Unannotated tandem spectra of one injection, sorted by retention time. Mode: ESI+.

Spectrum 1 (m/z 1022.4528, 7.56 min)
277.0772 = 62; 377.1752 = 54; 378.1700 = 56; 392.2508 = 51; 409.1938 = 72; 474.1695 = 73; 508.1975 = 98; 524.2037 = 76; 554.1778 = 61; 582.1862 = 54; 592.2078 = 56; 604.2026 = 55; 785.3258 = 56; 890.3048 = 61; 924.4257 = 100; 972.3928 = 52; 1004.4189 = 69; 1005.4152 = 60

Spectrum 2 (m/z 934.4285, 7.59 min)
158.9559 = 73; 288.9299 = 59; 344.8606 = 70; 367.2097 = 69; 442.1793 = 72; 475.3255 = 63; 518.1879 = 61; 577.2173 = 63; 618.8630 = 77; 639.3547 = 64; 718.8498 = 69; 736.3182 = 69; 816.3042 = 69; 848.3305 = 100; 872.4250 = 95; 884.3729 = 100; 891.4014 = 69; 916.3948 = 78

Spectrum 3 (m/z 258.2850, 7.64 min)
81.9025 = 4; 98.9866 = 5; 108.0916 = 4; 113.0682 = 4; 131.9643 = 5; 172.9440 = 4; 187.9908 = 4; 191.9739 = 4; 197.0646 = 4; 200.0260 = 4; 215.1438 = 4; 229.1131 = 4; 233.9432 = 5; 243.1771 = 4; 247.1378 = 5; 256.1097 = 4; 256.2651 = 40; 258.2818 = 100

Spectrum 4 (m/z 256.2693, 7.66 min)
111.0876 = 90; 130.1234 = 82; 136.8441 = 73; 142.9763 = 77; 144.0014 = 74; 149.0338 = 73; 155.1798 = 73; 174.9811 = 68; 183.0760 = 76; 195.9208 = 100; 203.1314 = 79; 211.2122 = 71; 214.9153 = 82; 215.0767 = 87; 221.2320 = 76; 227.9427 = 85; 238.0432 = 79; 238.1814 = 73

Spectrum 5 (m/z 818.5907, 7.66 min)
175.9565 = 46; 226.9512 = 49; 264.1279 = 39; 266.0819 = 51; 268.1025 = 45; 269.0966 = 54; 276.2411 = 56; 287.0626 = 44; 319.2257 = 67; 542.3270 = 100; 543.3311 = 80; 577.8018 = 42; 728.6867 = 42; 747.3831 = 43; 773.7057 = 40; 815.3845 = 48; 815.4929 = 51; 816.5139 = 62

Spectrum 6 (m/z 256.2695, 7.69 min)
73.9719 = 80; 102.0942 = 98; 106.0732 = 85; 128.9205 = 80; 133.1052 = 100; 156.0486 = 74; 170.1884 = 72; 179.1093 = 72; 179.9637 = 79; 184.9386 = 80; 186.1912 = 72; 209.1576 = 72; 213.9309 = 74; 214.9194 = 75; 218.9317 = 80; 220.1762 = 72; 240.2806 = 79; 242.0113 = 74

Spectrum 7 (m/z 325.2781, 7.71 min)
93.0681 = 51; 142.0805 = 54; 163.0548 = 44; 220.9361 = 50; 221.1551 = 53; 222.9701 = 54; 241.8723 = 55; 272.1349 = 59; 284.1062 = 43; 286.2839 = 44; 286.3166 = 69; 287.3135 = 54; 305.1778 = 44; 308.2310 = 43; 321.1702 = 50; 323.1492 = 46; 323.2289 = 93; 323.3477 = 100

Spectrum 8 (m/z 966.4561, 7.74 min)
185.0797 = 43; 226.9541 = 65; 294.9425 = 44; 434.1273 = 41; 452.0401 = 42; 548.1988 = 43; 698.9063 = 41; 742.7874 = 41; 761.3661 = 42; 764.3275 = 39; 847.3758 = 59; 866.3746 = 89; 869.3992 = 39; 922.3814 = 45; 948.4113 = 100; 950.4818 = 44; 952.4828 = 39; 964.4213 = 53

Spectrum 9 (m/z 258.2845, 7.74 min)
122.0897 = 17; 123.1144 = 20; 132.8827 = 22; 171.0778 = 18; 192.9376 = 20; 198.9382 = 24; 214.9221 = 19; 234.9368 = 18; 256.2615 = 100; 256.3106 = 21

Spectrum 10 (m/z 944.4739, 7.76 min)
172.0265 = 100; 213.1865 = 65; 356.0520 = 67; 377.1740 = 74; 391.2462 = 60; 409.2042 = 75; 476.1900 = 75; 494.1953 = 76; 504.1776 = 75; 508.2118 = 72; 526.2274 = 85; 571.2363 = 73; 707.3270 = 69; 876.4027 = 71; 877.4272 = 60; 890.4368 = 71; 894.4163 = 68; 926.4391 = 73

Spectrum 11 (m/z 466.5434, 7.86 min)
166.0953 = 34; 262.9254 = 25; 271.1437 = 28; 392.1076 = 66; 393.1232 = 40; 428.0848 = 100; 429.0905 = 34; 430.0778 = 70; 431.0925 = 39; 432.0836 = 34; 434.0793 = 33; 436.0876 = 32; 438.0539 = 28; 463.1720 = 35; 463.2832 = 48; 463.7782 = 44; 464.0646 = 37; 464.5051 = 26

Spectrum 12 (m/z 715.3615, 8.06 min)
158.9622 = 10; 226.9533 = 13; 269.9591 = 7; 270.9869 = 8; 271.1310 = 8; 346.1113 = 8; 361.2619 = 9; 383.9174 = 8; 411.0259 = 9; 456.3194 = 8; 538.7902 = 9; 560.8817 = 8; 577.9881 = 8; 617.0485 = 8; 629.7746 = 9; 643.3776 = 12; 713.2571 = 8; 715.3521 = 100

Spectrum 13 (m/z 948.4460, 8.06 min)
173.0958 = 31; 226.9527 = 100; 227.0001 = 41; 312.0267 = 36; 476.1248 = 32; 573.2132 = 44; 673.2794 = 60; 684.7510 = 32; 748.3220 = 37; 771.3102 = 39; 778.2596 = 34; 818.7178 = 37; 836.2823 = 33; 850.3846 = 36; 888.4298 = 36; 905.0547 = 35; 917.3887 = 55; 932.3975 = 36

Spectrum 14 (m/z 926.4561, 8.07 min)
309.1121 = 10; 359.1607 = 9; 409.1946 = 10; 553.2429 = 12; 575.2258 = 10; 607.2381 = 10; 663.3448 = 13; 694.2728 = 10; 756.2651 = 9; 794.3251 = 20; 795.3278 = 12; 876.3907 = 13; 877.4270 = 13; 908.4171 = 11; 909.4516 = 15; 911.4422 = 9; 922.0062 = 9; 926.4447 = 100

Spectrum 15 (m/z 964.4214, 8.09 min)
220.9325 = 39; 226.9497 = 100; 288.9127 = 44; 289.1901 = 48; 312.9795 = 41; 349.1570 = 37; 371.1518 = 39; 703.3098 = 50; 763.3019 = 43; 834.0431 = 47; 863.3649 = 54; 884.2180 = 40; 884.3896 = 40; 887.9088 = 55; 890.4191 = 40; 900.7110 = 41; 960.4755 = 38; 962.4062 = 40

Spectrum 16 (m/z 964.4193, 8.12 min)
107.9651 = 74; 226.9477 = 90; 239.1091 = 76; 302.0314 = 74; 362.9271 = 78; 544.1699 = 76; 593.4619 = 80; 598.2473 = 90; 636.1266 = 100; 682.2928 = 92; 691.2643 = 80; 764.2861 = 86; 862.3505 = 74; 866.3154 = 76; 946.3674 = 76; 948.3682 = 76; 960.6227 = 80; 960.6967 = 78

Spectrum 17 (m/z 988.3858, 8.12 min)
226.9498 = 97; 612.1857 = 90; 665.1836 = 57; 713.2386 = 51; 755.2194 = 71; 769.2402 = 51; 770.2537 = 51; 771.2192 = 52; 787.2482 = 62; 884.3592 = 51; 908.3839 = 56; 910.3480 = 66; 924.3553 = 56; 944.3885 = 55; 947.3082 = 52; 957.3500 = 52; 970.3594 = 66; 974.3331 = 100

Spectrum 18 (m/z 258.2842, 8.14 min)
113.9648 = 64; 116.8942 = 71; 121.1035 = 38; 189.1764 = 88; 210.0965 = 74; 213.1452 = 59; 219.0609 = 62; 228.1344 = 100; 256.1950 = 62; 256.2620 = 86

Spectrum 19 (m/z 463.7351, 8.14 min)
120.0628 = 35; 154.1235 = 36; 163.1488 = 59; 202.1064 = 30; 220.1192 = 88; 221.1196 = 34; 320.1474 = 67; 329.1496 = 44; 336.1570 = 100; 345.6625 = 39; 359.1647 = 53; 379.1387 = 36; 429.7066 = 42; 438.7172 = 28; 439.7071 = 26; 441.7350 = 29; 445.7152 = 24; 454.7162 = 43

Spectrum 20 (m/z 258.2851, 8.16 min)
112.0713 = 60; 113.0574 = 74; 124.1209 = 80; 125.1363 = 91; 147.0985 = 63; 157.0445 = 63; 161.1362 = 67; 189.0972 = 83; 191.7888 = 63; 196.7849 = 77; 205.1471 = 67; 205.9203 = 61; 213.8637 = 71; 216.1341 = 67; 219.0758 = 79; 231.2444 = 67; 256.2609 = 100; 256.2933 = 70

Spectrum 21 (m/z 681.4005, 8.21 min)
135.0014 = 30; 151.0496 = 32; 200.9583 = 27; 207.0929 = 27; 226.9480 = 52; 233.1276 = 27; 253.1588 = 27; 329.2483 = 31; 379.1932 = 26; 468.0160 = 34; 477.8625 = 29; 516.9785 = 27; 626.2770 = 29; 645.4016 = 100; 646.4219 = 75; 647.4175 = 56; 678.4693 = 39; 679.4688 = 31

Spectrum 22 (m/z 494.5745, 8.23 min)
121.0667 = 8; 158.9634 = 15; 188.1080 = 11; 198.0405 = 11; 220.0727 = 9; 288.9203 = 22; 289.2513 = 9; 356.9231 = 14; 406.9721 = 9; 427.2535 = 9; 451.9122 = 8; 463.2792 = 9; 466.0378 = 9; 491.3073 = 9; 491.7097 = 10; 492.5562 = 11; 492.5915 = 9; 494.5671 = 100

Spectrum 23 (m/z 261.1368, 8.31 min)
111.0140 = 35; 127.8852 = 42; 156.8899 = 37; 159.0336 = 30; 192.9453 = 35; 221.0687 = 40; 238.0949 = 35; 254.7573 = 52; 258.2725 = 44; 259.0818 = 63; 259.1099 = 62; 259.2433 = 43; 259.2817 = 100

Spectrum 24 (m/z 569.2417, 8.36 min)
156.9949 = 39; 197.9708 = 39; 210.1202 = 53; 226.9501 = 100; 235.1624 = 39; 276.9626 = 41; 288.9188 = 40; 294.9604 = 37; 362.9278 = 61; 394.7756 = 41; 455.1935 = 49; 460.9055 = 50; 492.4743 = 44; 536.5751 = 37; 543.2760 = 39; 555.1884 = 39; 561.2825 = 45; 567.3753 = 50

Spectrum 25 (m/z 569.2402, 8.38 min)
158.9631 = 98; 169.8173 = 53; 175.0651 = 53; 216.9191 = 49; 269.9948 = 63; 297.2434 = 55; 323.8217 = 47; 362.9191 = 100; 372.1345 = 48; 403.8147 = 62; 416.9051 = 51; 432.9215 = 45; 516.6758 = 60; 527.7869 = 45; 553.1263 = 49; 565.3442 = 46; 566.6416 = 51; 567.2798 = 46

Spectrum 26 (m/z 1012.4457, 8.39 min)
107.9653 = 62; 164.0319 = 49; 226.9466 = 99; 238.0705 = 48; 330.9156 = 72; 516.2552 = 56; 521.1370 = 51; 554.2455 = 50; 795.2995 = 49; 877.3969 = 49; 913.3271 = 87; 914.3582 = 60; 915.3876 = 49; 935.2021 = 66; 950.4124 = 73; 981.7372 = 59; 994.5437 = 52; 995.4074 = 100

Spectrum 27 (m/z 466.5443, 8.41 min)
109.1036 = 81; 127.0763 = 50; 135.1195 = 77; 179.1438 = 65; 189.0206 = 58; 197.0296 = 65; 226.9608 = 46; 230.0385 = 50; 242.2817 = 96; 243.2822 = 56; 335.2451 = 55; 385.2634 = 49; 392.8043 = 50; 430.2950 = 51; 460.1873 = 47; 463.2750 = 50; 464.1964 = 56; 464.3066 = 100

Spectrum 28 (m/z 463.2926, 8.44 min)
194.0535 = 100; 214.2489 = 70; 216.0676 = 70; 257.2485 = 62; 284.9426 = 69; 291.0984 = 54; 311.3071 = 74; 350.8676 = 68; 354.6730 = 51; 362.2619 = 62; 379.1521 = 54; 419.8455 = 58; 422.1650 = 74; 425.2211 = 53; 428.0370 = 70; 432.0859 = 54; 449.8134 = 54; 461.7913 = 59

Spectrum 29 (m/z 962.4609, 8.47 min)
150.9840 = 66; 158.9638 = 60; 226.9550 = 64; 265.9587 = 72; 356.9290 = 64; 569.1138 = 70; 670.7934 = 69; 673.2905 = 100; 674.3083 = 61; 730.3375 = 61; 801.3857 = 73; 856.2577 = 64; 862.3379 = 84; 862.4249 = 67; 895.2869 = 85; 930.4230 = 66; 933.4278 = 63; 944.4276 = 90

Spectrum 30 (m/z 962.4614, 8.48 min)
226.9456 = 79; 655.3715 = 45; 673.2906 = 100; 732.2899 = 41; 747.3146 = 60; 750.2852 = 49; 863.3795 = 47; 900.4357 = 45; 901.4526 = 46; 918.4373 = 63; 919.4300 = 56; 930.4241 = 84; 931.4276 = 58; 932.4310 = 70; 944.4319 = 75; 945.4460 = 51; 946.4360 = 51; 949.4251 = 40

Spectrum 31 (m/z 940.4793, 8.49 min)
219.2558 = 46; 401.2791 = 47; 409.1985 = 82; 421.1208 = 46; 503.1902 = 54; 521.2189 = 83; 553.2950 = 49; 602.2764 = 46; 664.3355 = 47; 689.3005 = 73; 707.3312 = 58; 734.8450 = 47; 862.4229 = 54; 878.4669 = 48; 890.4230 = 87; 908.4194 = 54; 922.4465 = 100; 923.4571 = 82

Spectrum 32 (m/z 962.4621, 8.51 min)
729.3052 = 29; 747.3258 = 94; 800.3333 = 28; 843.4167 = 31; 860.3728 = 31; 861.4008 = 51; 862.3510 = 100; 864.3683 = 31; 900.4517 = 65; 912.3996 = 33; 914.4490 = 28; 918.4537 = 28; 930.4124 = 32; 931.4199 = 57; 932.4117 = 42; 944.4312 = 73; 945.4354 = 34; 946.4117 = 33

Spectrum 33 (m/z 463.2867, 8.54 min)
140.0450 = 58; 159.1666 = 42; 194.9298 = 54; 198.0656 = 43; 235.0094 = 58; 242.2804 = 41; 315.0215 = 39; 327.9243 = 42; 349.8902 = 52; 355.1065 = 54; 355.2415 = 43; 382.3195 = 41; 393.2104 = 39; 402.2640 = 43; 406.1412 = 66; 421.7259 = 48; 425.2851 = 42; 463.2828 = 100

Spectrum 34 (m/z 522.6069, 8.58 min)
211.1835 = 59; 270.1292 = 73; 270.3167 = 85; 274.2072 = 69; 288.9269 = 53; 304.8927 = 57; 395.1672 = 54; 411.9020 = 49; 436.2362 = 47; 462.4835 = 59; 479.3047 = 69; 481.3766 = 56; 486.3104 = 48; 489.2862 = 57; 498.4815 = 59; 520.3110 = 52; 520.5960 = 100; 520.8105 = 69

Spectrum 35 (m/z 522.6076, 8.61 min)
149.0190 = 48; 166.1261 = 45; 168.9391 = 54; 229.0525 = 51; 270.3153 = 100; 271.0848 = 65; 271.3241 = 58; 278.1692 = 51; 317.8966 = 52; 327.9245 = 46; 341.2002 = 53; 343.3099 = 65; 350.8925 = 45; 364.8640 = 47; 455.8215 = 53; 487.0648 = 47; 519.3437 = 65; 520.3556 = 51

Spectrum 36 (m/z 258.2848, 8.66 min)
89.0592 = 58; 121.0979 = 58; 151.0943 = 73; 153.1415 = 61; 170.1889 = 50; 187.0563 = 64; 189.0897 = 51; 194.1340 = 62; 200.2066 = 54; 205.1251 = 59; 210.0832 = 55; 214.9195 = 58; 218.1674 = 74; 229.1467 = 59; 239.1519 = 55; 250.1982 = 77; 256.2660 = 100; 256.2904 = 69

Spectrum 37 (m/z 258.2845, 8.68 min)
63.0376 = 68; 127.0271 = 70; 135.0479 = 44; 140.9203 = 51; 142.9643 = 65; 187.1484 = 49; 197.9147 = 96; 201.1562 = 58; 213.0076 = 63; 217.1187 = 58; 217.8847 = 48; 224.1394 = 62; 240.2745 = 53; 241.2874 = 71; 248.1649 = 44; 256.1446 = 72; 256.2654 = 100

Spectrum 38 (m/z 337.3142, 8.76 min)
129.0898 = 47; 167.0362 = 50; 171.0329 = 53; 185.1811 = 49; 227.2364 = 54; 240.1012 = 68; 270.2462 = 44; 276.2251 = 91; 280.2573 = 50; 285.2232 = 60; 294.2319 = 54; 295.1949 = 100; 296.2020 = 49; 297.3128 = 69; 304.1069 = 49; 313.7015 = 58; 319.3491 = 63; 335.1820 = 50

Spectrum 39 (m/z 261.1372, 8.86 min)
162.0879 = 17; 163.1717 = 15; 164.9792 = 15; 181.0833 = 20; 185.1392 = 21; 192.1035 = 15; 198.1277 = 17; 216.8520 = 15; 219.0910 = 14; 220.9420 = 18; 222.9761 = 18; 240.1482 = 16; 258.0052 = 15; 258.2776 = 33; 259.0838 = 41; 259.1147 = 43; 259.1472 = 12; 259.2849 = 100

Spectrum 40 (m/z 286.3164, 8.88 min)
102.0894 = 2; 124.1098 = 2; 133.1050 = 2; 154.1300 = 2; 158.1488 = 3; 189.9849 = 2; 203.7668 = 2; 216.9306 = 2; 220.9279 = 2; 243.1486 = 3; 247.2404 = 2; 256.1059 = 2; 268.1695 = 2; 268.2542 = 2; 268.2953 = 3; 268.9523 = 2; 274.0615 = 2; 284.2951 = 100

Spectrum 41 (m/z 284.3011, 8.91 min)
88.0754 = 38; 100.0744 = 36; 103.0933 = 43; 107.0859 = 40; 113.1292 = 36; 116.8447 = 39; 117.0901 = 41; 143.8291 = 47; 151.9240 = 36; 160.1347 = 40; 169.1977 = 36; 191.0589 = 38; 248.1549 = 39; 268.3005 = 43; 271.9962 = 46; 282.1421 = 100; 282.1830 = 45; 282.2842 = 41

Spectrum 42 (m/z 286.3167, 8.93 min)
102.0915 = 1; 111.1231 = 1; 127.1503 = 1; 156.1827 = 1; 158.1188 = 1; 170.7937 = 1; 175.0439 = 1; 185.2119 = 1; 203.8237 = 1; 211.2436 = 1; 213.8171 = 1; 216.2102 = 1; 220.1287 = 1; 220.9324 = 3; 245.0672 = 2; 262.9706 = 1; 268.3058 = 2; 284.2945 = 100

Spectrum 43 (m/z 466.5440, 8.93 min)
214.2539 = 63; 242.2852 = 53; 243.2946 = 49; 270.3348 = 50; 271.3174 = 100; 288.9162 = 58; 293.9275 = 51; 327.9352 = 49; 329.2520 = 49; 337.0548 = 53; 352.3777 = 59; 373.0293 = 64; 448.9974 = 63; 463.2491 = 51; 464.2305 = 50; 464.3200 = 55; 464.7281 = 46

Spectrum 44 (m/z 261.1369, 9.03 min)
116.0031 = 17; 118.9975 = 16; 119.0583 = 17; 130.9994 = 15; 150.1534 = 22; 163.0672 = 17; 168.9496 = 24; 189.0563 = 16; 199.1288 = 16; 208.1369 = 17; 217.0071 = 16; 218.1461 = 21; 230.1201 = 20; 243.0930 = 15; 258.2788 = 30; 259.1089 = 30; 259.1865 = 42; 259.2844 = 100

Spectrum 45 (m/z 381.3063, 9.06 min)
88.9162 = 56; 102.0011 = 43; 109.1020 = 100; 127.1096 = 48; 140.1440 = 40; 147.0793 = 46; 158.9693 = 53; 188.0751 = 53; 239.2395 = 44; 242.8448 = 56; 295.1926 = 45; 317.1024 = 48; 321.7442 = 44; 360.2635 = 40; 365.3424 = 40; 373.9796 = 48; 379.2486 = 51; 379.3021 = 44

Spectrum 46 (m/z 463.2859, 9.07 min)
178.0215 = 30; 188.9988 = 26; 192.9400 = 28; 195.1577 = 24; 226.9549 = 23; 240.1540 = 20; 242.2878 = 26; 264.9238 = 25; 270.3187 = 22; 372.2151 = 20; 391.2361 = 26; 401.1355 = 29; 460.3070 = 20; 463.2883 = 100

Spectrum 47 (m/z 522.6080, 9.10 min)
153.8137 = 28; 184.8840 = 29; 184.9327 = 30; 226.9440 = 35; 269.2000 = 33; 270.3131 = 59; 298.8781 = 29; 328.8362 = 29; 339.0302 = 30; 369.0416 = 28; 388.8505 = 35; 389.9095 = 31; 399.1121 = 35; 423.3453 = 39; 486.7914 = 35; 520.2455 = 31; 520.3340 = 30; 520.5786 = 100

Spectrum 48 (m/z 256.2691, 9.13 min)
103.1035 = 85; 111.1251 = 69; 126.1289 = 92; 147.0912 = 73; 161.0427 = 100; 169.0192 = 73; 221.1486 = 77; 238.2484 = 60; 239.1493 = 73

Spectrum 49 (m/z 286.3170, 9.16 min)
98.0974 = 7; 107.0531 = 6; 200.8625 = 10; 227.8702 = 9; 247.8763 = 7; 268.3001 = 9; 284.2922 = 20; 284.3171 = 7; 284.3406 = 10; 286.3134 = 100

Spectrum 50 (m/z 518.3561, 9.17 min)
128.9566 = 83; 177.1065 = 70; 208.0623 = 63; 276.0852 = 72; 313.9276 = 70; 333.8436 = 93; 392.8950 = 63; 435.1347 = 63; 448.1245 = 58; 448.9344 = 60; 451.2144 = 60; 462.1662 = 68; 477.0235 = 65; 483.0673 = 62; 498.2942 = 98; 515.3762 = 100

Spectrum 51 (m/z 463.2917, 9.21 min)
152.0093 = 26; 179.0683 = 18; 189.0990 = 18; 194.9734 = 18; 196.0671 = 18; 226.9485 = 20; 230.1550 = 17; 242.2825 = 32; 250.2716 = 15; 381.3299 = 17; 401.1652 = 17; 425.1888 = 15; 459.7922 = 24; 463.2863 = 100

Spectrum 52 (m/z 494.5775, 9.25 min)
77.0696 = 26; 158.9644 = 20; 177.0566 = 18; 220.9451 = 21; 222.1122 = 18; 226.9514 = 100; 238.9070 = 27; 242.2771 = 18; 288.9232 = 30; 294.9401 = 22; 318.1209 = 20; 362.9244 = 20; 385.2336 = 28; 386.2689 = 20; 395.7414 = 21; 428.8110 = 19; 463.2838 = 20; 492.5493 = 48

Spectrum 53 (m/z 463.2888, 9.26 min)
135.9539 = 33; 196.1215 = 50; 222.1181 = 44; 225.9191 = 34; 242.2842 = 38; 263.1238 = 34; 313.2340 = 35; 335.0418 = 33; 368.9898 = 33; 381.2473 = 34; 392.1585 = 34; 392.8801 = 36; 393.2123 = 28; 415.3955 = 32; 452.2814 = 40; 461.2948 = 65; 461.3503 = 36; 463.2846 = 100

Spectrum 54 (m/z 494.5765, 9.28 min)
117.9597 = 25; 175.0254 = 22; 226.9517 = 47; 241.1851 = 24; 242.0575 = 22; 242.2867 = 22; 270.3098 = 34; 288.9232 = 100; 289.9285 = 26; 315.1275 = 30; 356.9090 = 32; 447.7668 = 22; 455.3285 = 28; 460.8063 = 22; 464.0375 = 21; 487.4292 = 21; 491.8066 = 22; 492.5475 = 87

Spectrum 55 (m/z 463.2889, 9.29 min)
110.9972 = 30; 120.9879 = 29; 139.0340 = 30; 164.9839 = 25; 242.2838 = 21; 270.2726 = 21; 271.0781 = 29; 308.9016 = 27; 366.3403 = 27; 376.1300 = 21; 385.2320 = 29; 387.2267 = 26; 393.2183 = 26; 394.2095 = 22; 397.1669 = 25; 460.7892 = 26; 461.4132 = 23; 463.2874 = 100

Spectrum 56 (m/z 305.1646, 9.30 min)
184.8841 = 37; 210.1254 = 36; 219.1346 = 51; 230.1650 = 46; 255.2180 = 43; 303.1005 = 68; 303.1332 = 100

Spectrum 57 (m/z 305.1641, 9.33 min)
107.9734 = 5; 149.0237 = 6; 172.0940 = 6; 175.1887 = 4; 189.0861 = 4; 220.1848 = 4; 225.9094 = 4; 227.1226 = 4; 231.0718 = 4; 231.1565 = 5; 257.0432 = 6; 257.1900 = 5; 263.1706 = 4; 303.0564 = 5; 303.1063 = 13; 303.1476 = 5; 303.1883 = 8; 305.1595 = 100

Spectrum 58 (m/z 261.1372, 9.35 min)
44.9082 = 23; 177.9712 = 26; 211.1427 = 15; 215.0532 = 14; 218.9878 = 18; 245.1050 = 15; 258.2790 = 34; 259.0815 = 53; 259.1106 = 29; 259.2818 = 100

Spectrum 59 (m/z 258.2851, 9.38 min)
77.9420 = 13; 97.0985 = 10; 133.8524 = 9; 147.0696 = 9; 153.1335 = 11; 171.0071 = 10; 173.1113 = 11; 188.1078 = 11; 202.8815 = 10; 215.8886 = 9; 219.2203 = 13; 240.2658 = 10; 241.0492 = 11; 241.1542 = 12; 242.1040 = 9; 256.1602 = 10; 256.2629 = 100; 256.2972 = 12

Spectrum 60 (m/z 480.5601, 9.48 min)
205.1185 = 75; 252.1211 = 81; 256.3034 = 69; 258.9516 = 90; 331.2193 = 87; 348.0232 = 77; 366.2563 = 100; 382.4322 = 67; 440.1221 = 75; 441.2977 = 71; 444.0682 = 85; 444.0976 = 73; 446.2349 = 88; 477.3143 = 71

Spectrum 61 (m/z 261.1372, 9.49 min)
165.0247 = 66; 219.0521 = 54; 248.0045 = 42; 253.9129 = 41; 258.2801 = 36; 259.0797 = 100; 259.1551 = 47; 259.2915 = 49

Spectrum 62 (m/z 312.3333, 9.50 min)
158.9654 = 52; 163.1505 = 49; 175.0171 = 58; 200.0616 = 69; 207.9754 = 46; 226.9571 = 58; 228.9945 = 60; 252.1840 = 56; 254.9282 = 53; 268.2536 = 56; 269.1834 = 64; 270.2771 = 54; 270.9758 = 65; 284.0713 = 65; 292.9959 = 70; 310.1263 = 57; 310.1543 = 47; 310.3035 = 100

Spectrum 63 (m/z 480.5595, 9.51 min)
165.0550 = 84; 242.2910 = 93; 255.2779 = 79; 257.3075 = 84; 264.7836 = 89; 288.1277 = 80; 288.9492 = 73; 299.1429 = 64; 385.2309 = 98; 442.3033 = 79; 444.1008 = 75; 477.3045 = 80; 478.4943 = 100; 478.5239 = 71; 478.7361 = 71

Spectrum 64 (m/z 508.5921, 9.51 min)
227.1010 = 56; 256.3060 = 45; 275.2318 = 48; 303.1388 = 51; 305.9695 = 57; 346.7914 = 51; 352.8028 = 43; 372.3328 = 43; 373.8167 = 100; 378.2080 = 52; 424.1192 = 43; 445.2339 = 46; 453.8336 = 62; 471.4138 = 49; 506.2722 = 78; 506.7918 = 46

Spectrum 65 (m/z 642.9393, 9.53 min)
226.9465 = 55; 304.1523 = 43; 323.1949 = 36; 415.2565 = 36; 516.2773 = 39; 578.8612 = 60; 613.3303 = 36; 622.2741 = 36; 631.9407 = 40; 639.3173 = 40; 639.4017 = 85; 639.9443 = 81; 640.3056 = 50; 640.4137 = 100; 640.4297 = 86; 640.4449 = 96; 640.8928 = 60; 640.9445 = 36

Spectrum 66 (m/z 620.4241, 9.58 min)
157.1196 = 40; 235.1303 = 30; 265.9648 = 34; 312.2376 = 38; 325.2740 = 34; 416.8688 = 30; 470.2627 = 33; 521.7645 = 32; 537.2389 = 30; 540.8801 = 32; 552.8271 = 31; 588.9246 = 40; 609.6991 = 33; 609.9245 = 76; 617.3470 = 47; 617.3895 = 32; 617.9212 = 51; 618.4329 = 100

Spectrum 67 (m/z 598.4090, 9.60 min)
139.0761 = 24; 188.0994 = 21; 226.9509 = 46; 294.9444 = 40; 336.2584 = 25; 347.7897 = 22; 349.7968 = 21; 362.9224 = 24; 419.2157 = 23; 430.9149 = 32; 461.8917 = 23; 498.8934 = 21; 595.3157 = 23; 595.3823 = 100; 595.8354 = 25; 595.9260 = 57; 596.3842 = 81; 596.4149 = 43

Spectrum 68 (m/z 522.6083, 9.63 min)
171.1428 = 60; 243.9443 = 55; 253.2195 = 50; 270.3176 = 60; 281.1451 = 62; 288.9236 = 89; 317.9020 = 89; 320.8610 = 84; 329.1949 = 52; 450.8897 = 52; 451.3758 = 54; 453.8613 = 51; 454.3872 = 55; 503.3055 = 54; 512.9871 = 73; 519.3536 = 72; 520.5824 = 100; 520.8270 = 66

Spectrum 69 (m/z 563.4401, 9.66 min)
135.0042 = 44; 158.9651 = 40; 226.9509 = 100; 274.1711 = 32; 294.2218 = 33; 311.2239 = 36; 341.3297 = 38; 362.9228 = 58; 363.1675 = 34; 430.9156 = 50; 439.2555 = 36; 495.8415 = 34; 500.9645 = 52; 526.3193 = 35; 561.1510 = 38; 561.2736 = 32; 561.3156 = 47; 561.5235 = 42

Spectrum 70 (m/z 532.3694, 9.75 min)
191.1061 = 36; 210.1230 = 43; 226.9516 = 93; 232.1293 = 71; 281.9932 = 37; 282.3275 = 37; 329.2300 = 37; 341.3476 = 62; 451.3375 = 36; 465.2178 = 62; 466.2194 = 61; 476.0204 = 40; 521.3616 = 60; 521.8690 = 73; 529.3176 = 79; 529.3778 = 49; 529.8942 = 100; 530.5351 = 66

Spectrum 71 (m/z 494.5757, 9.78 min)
158.9605 = 28; 185.1205 = 19; 226.9556 = 20; 242.0522 = 21; 242.2877 = 24; 247.8802 = 20; 270.3227 = 25; 288.9215 = 36; 294.9360 = 25; 361.8037 = 29; 418.0652 = 20; 437.2435 = 19; 451.7952 = 20; 453.7844 = 20; 456.3415 = 21; 463.7906 = 20; 473.3849 = 20; 492.5493 = 100

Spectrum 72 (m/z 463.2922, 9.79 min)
149.0267 = 15; 157.1499 = 12; 158.9664 = 24; 226.9530 = 14; 256.9804 = 14; 281.0487 = 13; 290.0923 = 12; 307.1458 = 14; 321.0101 = 14; 323.2212 = 11; 329.3041 = 14; 331.0541 = 13; 370.1762 = 11; 382.2275 = 13; 444.4644 = 13; 460.3339 = 14; 461.2824 = 13; 463.2953 = 100

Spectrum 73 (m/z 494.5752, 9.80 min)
125.1301 = 21; 133.0665 = 19; 226.9516 = 100; 270.3169 = 20; 275.8183 = 20; 288.9272 = 30; 301.0963 = 18; 308.0115 = 20; 341.2014 = 19; 362.9270 = 32; 425.1432 = 32; 453.7992 = 36; 455.3473 = 26; 463.7951 = 18; 491.2450 = 20; 491.3078 = 28; 492.5514 = 79; 492.8198 = 19

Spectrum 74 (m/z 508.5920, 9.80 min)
142.0594 = 71; 144.0709 = 69; 182.8932 = 89; 189.1362 = 66; 211.8030 = 91; 227.1985 = 71; 270.3228 = 66; 306.8964 = 98; 371.1917 = 80; 380.8126 = 100; 410.4671 = 66; 439.3478 = 80; 459.3482 = 69; 464.5111 = 66; 467.1443 = 65; 490.5359 = 68; 506.4816 = 74; 506.5577 = 65

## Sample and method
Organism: Cyanobacteria
Instrument: maXis
Preparation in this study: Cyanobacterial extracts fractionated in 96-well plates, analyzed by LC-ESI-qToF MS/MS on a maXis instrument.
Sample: method: LC-ESI-qToF MS/MS, maXis
Project: Cyanobacteria
